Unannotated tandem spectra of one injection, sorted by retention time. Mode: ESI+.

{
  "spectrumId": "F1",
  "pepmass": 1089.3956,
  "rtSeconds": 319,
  "masses": [145.0607, 163.0741, 196.9757, 218.9422, 289.1123, 305.0760, 325.1406, 326.1526, 424.1269, 444.2762, 483.0010, 487.1989, 547.3396, 596.7592, 602.6963, 650.2780, 696.9664, 747.2429],
  "heights": [16, 50, 7, 5, 14, 5, 100, 7, 6, 6, 5, 15, 6, 5, 5, 6, 6, 5]
}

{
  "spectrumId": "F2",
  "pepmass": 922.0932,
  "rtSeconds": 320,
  "masses": [127.0440, 136.9545, 163.0712, 164.0738, 196.9754, 325.1482, 332.9064, 416.9026, 430.9004, 433.9419, 433.9959, 487.2115, 532.0042, 537.2801, 678.0110, 681.7654, 790.0799, 922.0873],
  "heights": [3, 5, 3, 4, 11, 9, 3, 3, 8, 3, 3, 6, 3, 4, 3, 3, 3, 100]
}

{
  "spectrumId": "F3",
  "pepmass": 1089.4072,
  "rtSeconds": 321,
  "masses": [145.0647, 146.0685, 163.0711, 185.1107, 286.1795, 289.1077, 290.1307, 325.1414, 326.1455, 350.9127, 369.1091, 487.2064, 487.2759, 488.1930, 488.2370, 551.7322, 596.7610, 650.2531],
  "heights": [51, 9, 22, 8, 9, 19, 9, 100, 25, 7, 10, 39, 8, 7, 7, 9, 8, 8]
}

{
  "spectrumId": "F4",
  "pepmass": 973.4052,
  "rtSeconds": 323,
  "masses": [145.0618, 163.0744, 181.0816, 289.1135, 325.1406, 326.1465, 327.1425, 485.0102, 487.1999, 488.2054, 494.9700, 501.8372, 581.8099, 582.8042, 584.8151, 678.9946, 679.7828, 726.2555],
  "heights": [40, 40, 10, 12, 100, 12, 11, 6, 27, 8, 6, 9, 22, 7, 6, 9, 10, 8]
}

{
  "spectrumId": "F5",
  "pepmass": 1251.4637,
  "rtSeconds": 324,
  "masses": [145.0639, 163.0751, 241.0217, 261.0686, 283.0320, 289.1201, 290.1107, 325.1401, 326.1465, 445.1504, 487.2017, 488.2191, 520.0619, 612.8527, 649.2693, 650.2990, 824.1372, 848.2676],
  "heights": [10, 19, 7, 6, 6, 7, 5, 100, 15, 5, 20, 7, 5, 5, 5, 5, 5, 6]
}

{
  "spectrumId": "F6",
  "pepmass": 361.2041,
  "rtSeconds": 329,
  "masses": [98.9917, 109.0385, 110.0385, 110.0742, 118.0968, 127.0514, 133.0710, 154.0659, 183.1268, 197.1078, 225.0362, 232.9909, 238.1395, 239.1230, 242.9537, 243.0432, 267.1119, 323.9213],
  "heights": [100, 49, 12, 12, 11, 68, 23, 12, 30, 25, 14, 13, 14, 11, 11, 12, 11, 12]
}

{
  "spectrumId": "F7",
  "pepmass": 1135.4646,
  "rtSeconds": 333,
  "masses": [97.0381, 145.0609, 163.0733, 164.0723, 165.0703, 243.0617, 259.1029, 283.0462, 289.1167, 291.1310, 325.1402, 326.1477, 327.1391, 487.2038, 503.7015, 528.1943, 581.0396, 588.3316],
  "heights": [7, 34, 31, 6, 6, 10, 5, 14, 6, 5, 100, 28, 5, 15, 5, 6, 6, 5]
}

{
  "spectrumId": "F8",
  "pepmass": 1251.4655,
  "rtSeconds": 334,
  "masses": [127.0481, 145.0613, 163.0758, 283.0428, 289.1205, 325.1392, 326.1610, 327.1439, 411.2258, 487.2142, 488.2213, 527.1128, 543.3102, 559.0623, 649.2806, 888.8622, 1035.3527, 1089.4456],
  "heights": [3, 6, 24, 6, 3, 100, 6, 4, 4, 28, 7, 3, 4, 5, 11, 4, 4, 3]
}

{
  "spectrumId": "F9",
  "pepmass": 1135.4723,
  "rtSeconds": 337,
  "masses": [145.0634, 147.0684, 163.0737, 261.0611, 283.0439, 290.1595, 299.0539, 320.9885, 324.9818, 325.1425, 326.1448, 327.1391, 487.2044, 488.2310, 543.1168, 648.0039, 677.7559, 841.0884],
  "heights": [24, 3, 49, 5, 11, 3, 4, 3, 3, 100, 21, 6, 8, 5, 4, 5, 3, 4]
}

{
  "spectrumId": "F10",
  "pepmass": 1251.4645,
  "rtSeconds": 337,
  "masses": [145.0607, 163.0749, 261.0656, 283.0441, 289.1186, 325.1404, 326.1454, 328.1470, 477.0732, 487.2066, 488.2110, 537.0979, 567.1705, 649.2578, 809.5605, 856.0515, 889.9915, 1176.4874],
  "heights": [6, 14, 4, 12, 16, 100, 14, 4, 5, 30, 8, 5, 5, 9, 5, 7, 4, 4]
}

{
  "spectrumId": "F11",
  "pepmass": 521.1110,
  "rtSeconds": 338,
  "masses": [98.9917, 109.0386, 124.0246, 127.0502, 129.1145, 145.0675, 189.0744, 198.1174, 207.0212, 225.0364, 225.1091, 241.0298, 243.0483, 244.0562, 244.9974, 253.0358, 261.0616, 282.1534],
  "heights": [6, 100, 4, 17, 3, 4, 3, 4, 22, 24, 4, 5, 30, 3, 3, 4, 5, 4]
}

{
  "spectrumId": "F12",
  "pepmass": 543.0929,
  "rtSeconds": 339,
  "masses": [111.0574, 120.9760, 166.0746, 190.1137, 193.0031, 247.0228, 256.9641, 265.0311, 266.0492, 267.0348, 283.0452, 284.0441, 285.9223, 308.9838, 337.1851, 401.2173, 436.9998, 527.2741],
  "heights": [4, 12, 4, 4, 6, 9, 4, 40, 4, 5, 100, 7, 4, 6, 5, 4, 4, 4]
}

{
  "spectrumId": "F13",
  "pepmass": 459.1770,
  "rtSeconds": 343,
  "masses": [109.0096, 109.0378, 125.0831, 127.0471, 129.1163, 153.0938, 153.1148, 171.1280, 181.1125, 195.1262, 199.1242, 200.1272, 207.0271, 212.1152, 229.9600, 272.1482, 277.1698, 388.2128],
  "heights": [3, 20, 17, 5, 3, 3, 17, 6, 5, 3, 100, 12, 3, 4, 3, 3, 3, 3]
}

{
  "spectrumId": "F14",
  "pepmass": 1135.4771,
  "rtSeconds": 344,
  "masses": [127.0523, 145.0647, 146.0679, 163.0746, 165.0717, 215.1060, 232.0973, 283.0421, 289.1174, 290.1293, 325.1411, 326.1505, 449.2063, 487.2016, 488.2155, 543.0919, 559.0670, 657.0378],
  "heights": [13, 27, 6, 68, 6, 6, 6, 15, 10, 6, 100, 17, 6, 15, 8, 10, 11, 7]
}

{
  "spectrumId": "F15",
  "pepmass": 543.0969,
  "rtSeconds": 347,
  "masses": [97.0808, 139.0199, 148.0581, 165.0769, 185.0583, 187.1278, 203.0701, 228.9989, 229.0201, 247.0164, 265.0301, 267.0386, 282.8650, 282.9523, 283.0461, 310.9194, 335.0578, 396.9844],
  "heights": [5, 5, 6, 7, 16, 8, 7, 6, 5, 10, 41, 12, 5, 5, 100, 5, 6, 5]
}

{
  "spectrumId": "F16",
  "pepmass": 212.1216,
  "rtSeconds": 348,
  "masses": [114.1010, 125.0810, 125.1272, 126.0832, 138.1386, 152.9222, 153.0797, 166.1045, 168.0654, 170.0712, 170.1085, 171.0893, 172.9725, 183.1738, 186.0819, 195.0926, 203.9597, 208.9931],
  "heights": [5, 100, 5, 9, 10, 5, 16, 5, 7, 6, 5, 5, 10, 8, 4, 34, 6, 5]
}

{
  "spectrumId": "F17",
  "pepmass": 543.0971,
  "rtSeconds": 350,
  "masses": [120.9729, 173.0427, 185.0596, 193.0038, 203.0645, 219.0384, 247.0184, 265.0280, 265.1156, 266.0352, 271.1780, 281.1465, 283.0410, 284.0412, 301.1329, 338.1901, 344.9824, 364.1517],
  "heights": [13, 6, 17, 5, 8, 7, 26, 38, 6, 9, 7, 6, 100, 9, 7, 6, 6, 6]
}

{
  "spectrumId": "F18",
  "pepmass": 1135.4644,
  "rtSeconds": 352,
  "masses": [145.0649, 146.0661, 163.0735, 243.0425, 283.0428, 284.0493, 289.1190, 308.1313, 325.1424, 326.1512, 327.1386, 430.2336, 487.2073, 509.0291, 512.2144, 581.0482, 596.0239, 680.0197],
  "heights": [33, 9, 27, 6, 13, 7, 16, 8, 100, 14, 7, 6, 11, 6, 6, 7, 5, 5]
}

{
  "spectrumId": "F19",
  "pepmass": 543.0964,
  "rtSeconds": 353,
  "masses": [97.0352, 116.0755, 120.9772, 145.0653, 174.9948, 181.1515, 185.0580, 187.1184, 218.9501, 229.0029, 247.0143, 256.0571, 265.0328, 283.0439, 283.1597, 284.0437, 311.1613, 319.1912],
  "heights": [4, 4, 11, 5, 4, 4, 7, 5, 4, 8, 9, 4, 34, 100, 5, 10, 4, 4]
}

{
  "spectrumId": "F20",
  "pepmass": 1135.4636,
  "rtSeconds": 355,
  "masses": [127.0487, 145.0662, 163.0738, 197.1181, 200.1302, 243.0452, 261.0660, 283.0537, 289.1112, 325.1435, 326.1486, 471.0438, 487.2030, 583.9722, 650.2729, 682.0328, 770.0595, 822.2644],
  "heights": [6, 14, 20, 6, 5, 5, 5, 11, 14, 100, 21, 5, 13, 5, 5, 5, 6, 5]
}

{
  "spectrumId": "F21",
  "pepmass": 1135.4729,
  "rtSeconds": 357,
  "masses": [127.0562, 145.0618, 163.0738, 228.1562, 243.0459, 283.0406, 289.1227, 290.1247, 325.1409, 326.1535, 413.0332, 432.9718, 451.1826, 487.2072, 493.0320, 548.2145, 683.0878, 732.1074],
  "heights": [6, 28, 35, 6, 5, 9, 16, 6, 100, 6, 6, 5, 6, 9, 10, 6, 6, 6]
}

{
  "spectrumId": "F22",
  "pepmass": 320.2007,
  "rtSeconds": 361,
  "masses": [95.0649, 98.0666, 109.0706, 115.0992, 134.0881, 136.0868, 146.0732, 155.0977, 188.1275, 203.1055, 216.1201, 219.0947, 233.1487, 234.1522, 261.1448, 262.1534, 266.9492, 320.2014],
  "heights": [6, 10, 5, 7, 6, 10, 10, 7, 7, 7, 20, 6, 37, 10, 100, 22, 6, 42]
}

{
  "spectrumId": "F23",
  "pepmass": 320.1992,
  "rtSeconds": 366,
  "masses": [98.0682, 107.0607, 112.0964, 127.0965, 134.0702, 136.0876, 155.0933, 188.1223, 190.9769, 216.1237, 233.1483, 234.1500, 260.1602, 261.1458, 262.1507, 275.1702, 303.1770, 320.1993],
  "heights": [10, 4, 4, 5, 4, 11, 6, 9, 3, 12, 59, 10, 4, 100, 19, 4, 9, 29]
}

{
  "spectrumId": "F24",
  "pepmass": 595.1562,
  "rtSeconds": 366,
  "masses": [98.9684, 98.9948, 110.0543, 117.0022, 125.0795, 143.9928, 145.0633, 160.0811, 173.0365, 174.0393, 175.0390, 225.0326, 263.0855, 273.0902, 283.0590, 299.1254, 323.9497, 402.2138],
  "heights": [6, 44, 3, 4, 3, 4, 10, 3, 100, 9, 4, 5, 4, 4, 4, 5, 4, 4]
}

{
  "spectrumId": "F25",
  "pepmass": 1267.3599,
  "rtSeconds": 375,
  "masses": [145.0633, 163.0758, 261.0595, 262.0622, 289.1179, 325.1411, 326.1447, 423.1267, 424.1304, 487.2067, 488.2080, 521.1112, 585.1925, 649.2715, 650.2741, 747.2574, 748.2648, 845.2477],
  "heights": [8, 15, 54, 4, 4, 100, 15, 67, 9, 36, 9, 7, 9, 17, 6, 28, 7, 8]
}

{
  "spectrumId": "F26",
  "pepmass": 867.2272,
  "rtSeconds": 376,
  "masses": [145.0622, 163.0745, 261.0605, 344.1183, 347.1251, 348.1287, 445.1116, 446.1091, 447.1000, 461.0730, 506.1765, 559.0620, 785.2231],
  "heights": [4, 3, 8, 6, 100, 11, 21, 2, 2, 5, 2, 2, 3]
}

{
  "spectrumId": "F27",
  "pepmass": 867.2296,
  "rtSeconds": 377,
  "masses": [145.0620, 163.0729, 261.0580, 325.1444, 344.1170, 347.1247, 348.1277, 445.1103, 446.1034, 461.0772, 785.2056],
  "heights": [3, 3, 7, 5, 6, 100, 13, 17, 2, 8, 3]
}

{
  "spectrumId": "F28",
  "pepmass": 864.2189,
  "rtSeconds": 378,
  "masses": [98.9954, 145.0616, 163.0725, 261.0598, 325.1431, 344.1150, 347.1254, 348.1263, 423.1314, 445.1113, 446.1208, 461.0791, 487.2093, 506.1862, 506.6878, 559.0690, 769.2487, 785.2079],
  "heights": [5, 14, 9, 57, 44, 5, 100, 8, 16, 70, 6, 5, 12, 13, 8, 7, 7, 13]
}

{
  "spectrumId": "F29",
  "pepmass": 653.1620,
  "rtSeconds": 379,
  "masses": [97.0400, 98.9937, 127.0474, 145.0619, 163.0707, 231.0445, 261.0594, 263.0824, 344.1175, 347.1193, 425.1358, 461.0782, 462.0732, 479.0939, 506.1809, 559.0621, 560.0530, 623.1483],
  "heights": [7, 10, 9, 22, 12, 7, 24, 7, 88, 11, 8, 100, 13, 9, 19, 31, 6, 7]
}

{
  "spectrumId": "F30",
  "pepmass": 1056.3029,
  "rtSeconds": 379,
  "masses": [145.0612, 163.0739, 225.0364, 261.0595, 262.0611, 325.1413, 326.1425, 423.1262, 424.1288, 487.2068, 488.2136, 521.1083, 585.1946, 649.2740, 650.2740, 747.2619, 748.2634, 845.2396],
  "heights": [5, 14, 7, 83, 7, 100, 12, 62, 11, 29, 7, 12, 8, 20, 5, 34, 9, 13]
}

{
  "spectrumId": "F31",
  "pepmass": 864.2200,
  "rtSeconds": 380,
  "masses": [145.0622, 163.0753, 225.0353, 261.0595, 325.1418, 344.1202, 347.1241, 348.1284, 423.1260, 424.1286, 445.1098, 446.1109, 461.0757, 506.1868, 506.6828, 555.1653, 559.0561, 785.2098],
  "heights": [12, 12, 6, 53, 32, 11, 100, 9, 17, 5, 59, 7, 8, 17, 10, 5, 6, 12]
}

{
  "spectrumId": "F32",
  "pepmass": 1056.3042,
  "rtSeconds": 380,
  "masses": [98.9936, 145.0616, 163.0743, 225.0350, 261.0590, 262.0613, 325.1407, 326.1413, 423.1258, 424.1262, 487.2072, 488.2099, 521.1084, 585.1904, 649.2744, 747.2557, 748.2679, 845.2398],
  "heights": [5, 12, 15, 6, 89, 5, 100, 14, 75, 8, 44, 8, 12, 8, 21, 25, 5, 13]
}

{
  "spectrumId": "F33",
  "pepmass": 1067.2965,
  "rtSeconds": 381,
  "masses": [163.0752, 261.0582, 325.1385, 326.1462, 347.1195, 423.1253, 424.1254, 445.1070, 487.2065, 488.2062, 521.1036, 585.1899, 649.2737, 650.2759, 747.2490, 845.2399, 867.2316, 868.2283],
  "heights": [14, 82, 100, 21, 25, 97, 10, 66, 47, 9, 19, 11, 21, 9, 29, 17, 27, 9]
}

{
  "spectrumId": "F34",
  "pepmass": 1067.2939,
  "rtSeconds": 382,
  "masses": [145.0641, 163.0742, 261.0613, 325.1425, 326.1453, 347.1251, 423.1276, 424.1305, 445.1129, 487.2100, 521.1147, 585.1906, 649.2737, 747.2604, 748.2635, 769.2363, 845.2448, 867.2304],
  "heights": [13, 9, 80, 100, 15, 28, 62, 13, 47, 36, 12, 9, 22, 34, 9, 11, 16, 28]
}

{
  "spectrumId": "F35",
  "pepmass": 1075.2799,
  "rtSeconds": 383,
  "masses": [163.0738, 261.0619, 289.1172, 325.1456, 347.1282, 423.1259, 424.1328, 445.1136, 487.2056, 506.1885, 555.1842, 604.1708, 717.2439, 747.2559, 766.2292, 867.2078, 867.2490, 883.2097],
  "heights": [17, 70, 14, 100, 28, 41, 19, 30, 21, 33, 18, 11, 20, 11, 11, 16, 21, 37]
}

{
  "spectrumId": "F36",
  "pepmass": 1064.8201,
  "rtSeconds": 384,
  "masses": [145.0609, 163.0721, 261.0596, 325.1410, 326.1454, 347.1248, 423.1276, 424.1287, 445.1093, 487.2076, 488.2088, 521.1091, 585.1941, 649.2700, 747.2595, 748.2656, 845.2526, 867.2227],
  "heights": [14, 15, 93, 100, 12, 30, 84, 12, 55, 39, 13, 16, 13, 28, 45, 11, 22, 30]
}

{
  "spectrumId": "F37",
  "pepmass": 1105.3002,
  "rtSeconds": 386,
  "masses": [163.0730, 225.0379, 261.0634, 325.1418, 326.1483, 423.1264, 424.1386, 487.2122, 488.1982, 519.1990, 521.1168, 585.2033, 649.2722, 651.2812, 747.2615, 748.2730, 845.2379, 846.2358],
  "heights": [6, 10, 58, 89, 17, 100, 15, 35, 11, 14, 23, 17, 27, 8, 61, 17, 36, 10]
}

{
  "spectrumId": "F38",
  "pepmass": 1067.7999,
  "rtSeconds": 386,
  "masses": [163.0733, 261.0593, 325.1411, 326.1449, 347.1246, 423.1274, 424.1282, 445.1117, 487.2087, 521.1126, 585.1918, 649.2753, 650.2742, 747.2549, 769.2407, 845.2399, 867.2330, 868.2253],
  "heights": [15, 79, 100, 11, 27, 88, 13, 51, 46, 17, 13, 18, 11, 36, 13, 19, 33, 10]
}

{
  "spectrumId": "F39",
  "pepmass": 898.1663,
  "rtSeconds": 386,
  "masses": [98.9922, 163.0734, 164.0799, 261.0606, 276.0148, 313.9751, 325.1397, 331.9940, 332.9954, 378.0566, 379.0624, 411.9670, 424.1206, 476.0383, 477.0461, 479.0511, 540.1281, 702.1942],
  "heights": [16, 41, 16, 92, 50, 25, 100, 25, 16, 96, 18, 22, 18, 62, 26, 17, 43, 29]
}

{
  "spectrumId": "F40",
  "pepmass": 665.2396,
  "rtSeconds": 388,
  "masses": [98.9922, 102.0632, 148.0722, 195.0939, 213.1051, 225.1062, 226.1102, 231.1189, 241.1025, 242.1022, 243.1176, 244.1236, 259.1153, 347.1268, 370.1578, 388.1661, 461.0665, 622.0809],
  "heights": [6, 7, 7, 7, 11, 100, 10, 11, 21, 6, 82, 16, 18, 8, 12, 8, 6, 10]
}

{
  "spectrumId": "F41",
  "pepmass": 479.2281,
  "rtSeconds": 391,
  "masses": [127.0972, 155.0945, 156.0992, 185.0425, 190.9805, 196.9768, 211.9346, 214.9831, 230.9546, 232.9879, 256.9628, 256.9910, 277.0215, 280.9997, 299.0021, 317.0215, 461.0832, 462.0757],
  "heights": [14, 100, 12, 7, 11, 11, 9, 17, 10, 11, 8, 8, 9, 7, 16, 9, 29, 7]
}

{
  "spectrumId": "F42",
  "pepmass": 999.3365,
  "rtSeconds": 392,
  "masses": [97.0355, 98.9892, 127.0478, 145.0612, 163.0724, 164.0790, 225.0356, 261.0600, 262.0643, 289.1183, 325.1413, 326.1437, 423.1287, 424.1302, 487.2073, 488.2076, 649.2727, 747.2757],
  "heights": [2, 7, 4, 21, 38, 2, 10, 100, 6, 6, 83, 15, 33, 6, 15, 2, 5, 3]
}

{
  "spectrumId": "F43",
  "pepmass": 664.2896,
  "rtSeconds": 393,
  "masses": [148.0724, 167.0965, 195.0950, 213.1075, 225.1051, 226.1071, 231.1176, 241.1023, 242.1097, 243.1180, 244.1229, 259.1151, 260.1189, 261.0581, 370.1578, 388.1697, 406.1873, 461.0721],
  "heights": [12, 12, 12, 23, 85, 15, 17, 50, 13, 100, 24, 74, 15, 14, 33, 20, 11, 14]
}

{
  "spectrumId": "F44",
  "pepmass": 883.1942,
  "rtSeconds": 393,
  "masses": [261.0608, 299.0130, 363.0980, 443.0745, 461.0769, 462.0816, 463.0827, 479.0902, 480.0888, 541.0452, 559.0679, 560.0842, 577.0750, 665.1672, 767.1890, 785.2213, 786.2022, 800.1757],
  "heights": [5, 4, 14, 4, 100, 8, 6, 15, 5, 4, 34, 5, 6, 4, 6, 11, 4, 5]
}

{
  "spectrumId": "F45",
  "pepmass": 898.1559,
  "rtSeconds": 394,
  "masses": [145.0645, 225.0356, 261.0613, 276.0165, 313.9803, 314.9797, 318.0347, 325.1407, 331.9864, 360.0480, 373.9966, 378.0582, 423.1340, 476.0435, 477.0504, 479.0529, 540.1259, 702.1905],
  "heights": [28, 21, 69, 39, 26, 17, 17, 59, 36, 19, 17, 100, 28, 74, 38, 18, 29, 26]
}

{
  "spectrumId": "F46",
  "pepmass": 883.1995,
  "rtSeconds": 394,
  "masses": [261.0533, 317.0143, 325.1406, 347.1325, 363.0972, 461.0771, 462.0796, 463.0896, 479.0893, 480.0949, 541.0517, 559.0630, 560.0654, 623.1434, 665.1461, 785.2146, 786.2241, 883.1879],
  "heights": [4, 3, 4, 5, 8, 100, 21, 5, 20, 5, 9, 27, 4, 6, 4, 12, 7, 12]
}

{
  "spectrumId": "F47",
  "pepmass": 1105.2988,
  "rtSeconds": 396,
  "masses": [163.0783, 261.0602, 325.1424, 326.1433, 327.1466, 423.1259, 424.1291, 487.2015, 519.1996, 521.1096, 522.1119, 582.2753, 585.1825, 649.2774, 650.2751, 747.2622, 748.2687, 845.2468],
  "heights": [10, 84, 70, 21, 11, 100, 18, 37, 8, 19, 7, 8, 13, 30, 14, 51, 16, 35]
}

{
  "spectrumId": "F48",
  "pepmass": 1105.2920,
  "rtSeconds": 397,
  "masses": [163.0791, 261.0586, 262.0627, 279.0695, 325.1404, 326.1401, 423.1245, 424.1276, 451.1947, 487.2087, 488.2054, 521.1112, 585.1880, 649.2819, 747.2645, 748.2598, 845.2499, 846.2551],
  "heights": [15, 93, 10, 11, 100, 15, 80, 15, 9, 41, 9, 18, 13, 17, 42, 21, 31, 8]
}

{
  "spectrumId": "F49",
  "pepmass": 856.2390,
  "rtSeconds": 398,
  "masses": [145.0626, 163.0742, 225.0352, 261.0592, 262.0655, 289.1122, 325.1406, 326.1385, 347.1258, 348.1250, 416.9078, 423.1248, 445.1081, 446.1180, 487.2084, 585.1865, 747.2687, 769.2532],
  "heights": [20, 28, 12, 75, 7, 7, 62, 10, 100, 16, 6, 39, 78, 9, 14, 5, 6, 9]
}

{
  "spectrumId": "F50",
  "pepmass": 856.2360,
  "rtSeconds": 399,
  "masses": [145.0611, 163.0740, 164.0773, 225.0376, 261.0619, 262.0640, 325.1413, 326.1421, 347.1264, 348.1312, 416.9076, 423.1217, 424.1349, 445.1114, 446.1159, 447.1185, 487.2063, 769.2364],
  "heights": [14, 21, 6, 12, 86, 10, 81, 8, 100, 14, 12, 49, 15, 84, 13, 6, 10, 7]
}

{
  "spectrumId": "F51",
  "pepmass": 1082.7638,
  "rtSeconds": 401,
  "masses": [145.0612, 163.0749, 261.0574, 262.0592, 325.1427, 326.1466, 347.1166, 423.1263, 445.1137, 476.0405, 487.2051, 574.0288, 649.2687, 650.2810, 664.2894, 747.2557, 800.1724, 898.1590],
  "heights": [11, 23, 51, 6, 100, 20, 8, 23, 11, 11, 26, 9, 18, 7, 10, 8, 14, 13]
}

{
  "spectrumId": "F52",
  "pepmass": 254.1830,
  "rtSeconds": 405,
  "masses": [98.0686, 125.0822, 154.0862, 155.0918, 167.1316, 168.1375, 194.1386, 195.1289, 196.1326],
  "heights": [4, 16, 2, 3, 27, 3, 4, 100, 11]
}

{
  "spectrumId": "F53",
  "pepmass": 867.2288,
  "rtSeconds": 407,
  "masses": [98.9921, 145.0626, 163.0771, 225.0411, 261.0594, 325.1407, 344.1186, 347.1241, 348.1276, 445.1102, 446.1134, 461.0788, 506.1786, 559.0564, 785.2097],
  "heights": [4, 7, 5, 2, 8, 7, 5, 100, 13, 17, 2, 9, 5, 3, 4]
}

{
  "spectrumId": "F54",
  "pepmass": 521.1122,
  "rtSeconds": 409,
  "masses": [98.9936, 119.0101, 127.0486, 128.0538, 145.0630, 205.9558, 211.9281, 214.1382, 215.9880, 225.0387, 237.9547, 261.0619, 295.8957, 310.0280, 314.9804, 331.9914, 332.9935, 387.2177],
  "heights": [100, 7, 20, 8, 99, 7, 10, 7, 7, 31, 10, 14, 8, 7, 8, 7, 7, 7]
}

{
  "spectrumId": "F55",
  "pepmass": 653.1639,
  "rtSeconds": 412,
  "masses": [98.9914, 120.0778, 127.0494, 145.0620, 163.0744, 231.1163, 232.1263, 261.0566, 263.0918, 344.1172, 347.1296, 383.0092, 461.0789, 462.0727, 479.0839, 506.1871, 506.6779, 559.0516],
  "heights": [12, 14, 8, 45, 12, 95, 9, 37, 9, 100, 18, 8, 87, 18, 22, 12, 12, 14]
}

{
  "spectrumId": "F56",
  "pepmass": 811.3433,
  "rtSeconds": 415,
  "masses": [109.0351, 127.0486, 145.0596, 163.0747, 271.0912, 289.1191, 307.1289, 325.1420, 326.1510, 347.1286, 347.1772, 368.7367, 378.0745, 379.0757, 446.1257, 515.6974, 559.0778, 596.2165],
  "heights": [6, 20, 100, 66, 6, 14, 5, 46, 9, 9, 6, 6, 5, 5, 5, 8, 7, 7]
}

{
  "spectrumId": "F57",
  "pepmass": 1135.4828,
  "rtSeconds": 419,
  "masses": [145.0387, 145.0624, 146.0614, 163.0730, 261.0571, 289.1148, 290.1388, 315.0446, 325.0830, 325.1417, 326.1442, 327.1472, 347.1284, 451.1917, 487.2106, 488.2047, 488.2336, 650.2809],
  "heights": [3, 30, 4, 26, 6, 9, 3, 3, 2, 100, 15, 6, 4, 2, 19, 3, 2, 3]
}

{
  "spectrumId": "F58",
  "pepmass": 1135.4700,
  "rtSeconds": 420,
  "masses": [97.0378, 127.0473, 145.0633, 163.0740, 164.0775, 181.0828, 271.1110, 289.1183, 290.1292, 325.1386, 326.1444, 347.1249, 445.1130, 451.1762, 487.2030, 488.1997, 618.1829, 905.1577],
  "heights": [4, 5, 36, 52, 8, 5, 3, 17, 3, 100, 18, 8, 4, 4, 18, 3, 3, 3]
}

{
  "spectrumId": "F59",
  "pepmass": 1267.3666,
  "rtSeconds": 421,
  "masses": [261.0602, 279.0782, 325.1408, 326.1466, 327.1384, 347.1296, 387.0925, 423.1240, 424.1410, 487.2020, 488.2043, 521.1182, 585.1969, 649.2715, 747.2576, 748.2635, 845.2514, 996.2072],
  "heights": [55, 6, 100, 9, 10, 9, 8, 46, 7, 35, 8, 21, 5, 9, 16, 8, 8, 6]
}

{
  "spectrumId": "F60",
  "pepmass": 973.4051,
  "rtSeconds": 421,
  "masses": [127.0533, 145.0617, 146.0623, 163.0748, 217.0252, 222.1138, 223.1044, 247.0994, 289.1166, 310.1288, 325.1413, 326.1561, 327.1481, 347.1211, 463.0499, 596.7267, 758.2988, 777.1946],
  "heights": [12, 50, 7, 82, 4, 5, 5, 5, 8, 5, 100, 17, 6, 7, 7, 5, 6, 5]
}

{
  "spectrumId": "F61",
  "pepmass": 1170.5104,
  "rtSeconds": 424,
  "masses": [145.0607, 163.0725, 231.1118, 261.0648, 289.1099, 319.7492, 325.0858, 325.1404, 325.2227, 347.1232, 423.1270, 466.1285, 487.2030, 489.2427, 649.2723, 650.2645, 743.1542, 850.2704],
  "heights": [28, 29, 12, 6, 10, 5, 10, 100, 9, 18, 5, 6, 24, 6, 7, 6, 6, 6]
}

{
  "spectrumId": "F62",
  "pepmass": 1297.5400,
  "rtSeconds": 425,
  "masses": [145.0634, 146.0628, 163.0770, 289.1142, 325.1430, 326.1477, 337.0724, 347.1140, 451.1893, 487.2081, 488.2075, 649.2687, 657.5856, 729.7070, 747.2637, 811.3364, 1038.9288, 1196.1801],
  "heights": [11, 3, 12, 5, 100, 23, 3, 4, 6, 15, 8, 11, 4, 3, 4, 5, 3, 3]
}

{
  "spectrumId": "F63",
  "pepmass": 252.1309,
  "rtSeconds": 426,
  "masses": [98.0688, 119.0456, 125.0825, 136.0736, 137.0757, 167.1329, 194.1456, 195.1293, 196.1324],
  "heights": [3, 3, 11, 100, 11, 21, 7, 95, 4]
}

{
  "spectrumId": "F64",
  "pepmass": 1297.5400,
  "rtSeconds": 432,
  "masses": [97.0287, 145.0605, 163.0751, 163.1012, 178.0854, 189.1074, 289.1206, 290.1219, 318.2134, 325.1429, 326.1422, 327.1477, 347.1278, 444.1194, 452.0625, 487.2101, 488.2018, 649.2632],
  "heights": [3, 26, 23, 4, 3, 4, 8, 5, 4, 100, 16, 10, 3, 3, 3, 20, 4, 9]
}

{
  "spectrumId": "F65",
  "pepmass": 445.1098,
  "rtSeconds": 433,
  "masses": [110.0796, 116.0412, 127.1315, 136.0743, 145.0654, 162.1083, 171.1271, 175.0919, 186.1344, 247.1248, 256.3084, 303.0284, 313.1873, 319.1945, 347.1251, 348.1231, 349.1296, 366.2267],
  "heights": [7, 8, 6, 5, 6, 7, 5, 8, 6, 6, 6, 6, 5, 7, 100, 20, 17, 7]
}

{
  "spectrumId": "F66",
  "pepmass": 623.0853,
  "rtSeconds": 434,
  "masses": [289.9676, 290.9545, 291.9638, 331.9822, 351.9896, 353.9866, 394.0042, 414.0128, 416.0083, 456.0268, 458.0206, 476.0350, 478.0311, 479.0276, 540.0516, 541.0556, 558.0638, 623.0855],
  "heights": [6, 5, 4, 10, 7, 5, 19, 12, 12, 15, 4, 17, 31, 4, 83, 10, 29, 100]
}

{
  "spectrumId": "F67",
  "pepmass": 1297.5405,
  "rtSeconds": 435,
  "masses": [145.0638, 163.0734, 164.0813, 274.1212, 284.1608, 289.1194, 325.1412, 326.1432, 327.1353, 451.1871, 487.2020, 487.2934, 488.2176, 649.2682, 650.2740, 678.1517, 682.6016, 967.2231],
  "heights": [22, 25, 4, 3, 3, 7, 100, 14, 6, 4, 23, 3, 5, 12, 3, 3, 4, 3]
}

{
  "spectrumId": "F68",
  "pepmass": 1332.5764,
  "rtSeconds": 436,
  "masses": [145.0631, 163.0753, 276.2928, 289.1115, 325.1404, 326.1488, 327.1464, 451.1712, 461.2978, 482.2225, 487.2059, 488.2206, 649.2750, 650.2793, 811.3384, 914.3585, 974.4132, 1176.4979],
  "heights": [9, 26, 3, 7, 100, 19, 4, 4, 3, 3, 30, 6, 11, 5, 5, 3, 4, 3]
}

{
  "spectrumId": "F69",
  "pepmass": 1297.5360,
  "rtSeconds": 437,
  "masses": [145.0655, 163.0377, 163.0765, 164.0764, 205.0943, 289.1183, 325.1391, 326.1387, 327.1575, 416.1039, 452.1932, 487.2114, 487.9283, 488.2098, 488.4008, 513.2581, 576.5723, 649.2907],
  "heights": [5, 3, 20, 6, 3, 7, 100, 17, 3, 3, 3, 26, 3, 7, 3, 2, 2, 4]
}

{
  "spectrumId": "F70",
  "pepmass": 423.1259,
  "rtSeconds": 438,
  "masses": [97.0370, 98.9916, 110.0415, 116.9837, 117.0675, 120.0939, 127.0486, 128.0530, 145.0618, 163.0862, 169.9337, 181.0697, 193.1013, 225.0344, 238.1193, 247.0095, 249.1934, 275.1242],
  "heights": [26, 100, 7, 5, 5, 5, 30, 5, 27, 6, 5, 5, 5, 9, 6, 5, 6, 6]
}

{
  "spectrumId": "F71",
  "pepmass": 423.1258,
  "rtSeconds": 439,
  "masses": [97.0337, 98.9938, 99.0528, 101.0292, 106.0751, 109.0379, 112.0987, 127.0507, 128.0460, 145.0622, 163.0735, 185.0659, 199.0910, 225.0385, 243.0462, 261.0623, 354.2228, 377.2412],
  "heights": [9, 100, 14, 8, 10, 8, 9, 19, 9, 50, 7, 7, 7, 10, 8, 11, 9, 9]
}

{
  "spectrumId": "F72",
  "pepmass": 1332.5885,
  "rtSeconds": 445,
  "masses": [145.0626, 146.0618, 163.0751, 248.0908, 325.1412, 326.1400, 348.1005, 406.2882, 487.2035, 488.2164, 640.1833, 649.2684, 650.2637, 651.2685, 811.3403, 811.3738, 974.9324, 1176.4723],
  "heights": [10, 4, 16, 5, 100, 6, 14, 3, 34, 13, 4, 16, 6, 4, 4, 5, 3, 3]
}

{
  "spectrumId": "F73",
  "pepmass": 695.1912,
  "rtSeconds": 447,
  "masses": [136.0732, 137.0798, 145.0653, 185.0523, 310.8306, 348.0507, 348.0945, 349.0913, 351.1989, 378.0476, 406.8693, 439.0864, 486.7063, 540.0502, 545.1292, 622.0836, 623.0851, 668.2646],
  "heights": [62, 7, 8, 8, 8, 7, 76, 10, 11, 7, 8, 9, 6, 11, 6, 100, 16, 7]
}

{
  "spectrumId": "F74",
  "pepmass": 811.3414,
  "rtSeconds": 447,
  "masses": [96.0430, 97.0381, 109.0401, 127.0514, 145.0623, 146.0660, 163.0753, 164.0827, 181.0813, 223.0798, 289.1116, 325.1452, 326.1450, 332.1490, 449.0580, 467.0865, 511.6169, 547.2129],
  "heights": [6, 8, 4, 29, 100, 6, 70, 4, 6, 4, 8, 40, 7, 4, 5, 5, 5, 6]
}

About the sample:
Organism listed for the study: Colostethus panamansis
Acquired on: maXis
Extract: ethyl acetate
Medium: R2A broth
Setting: ventral skin
Study: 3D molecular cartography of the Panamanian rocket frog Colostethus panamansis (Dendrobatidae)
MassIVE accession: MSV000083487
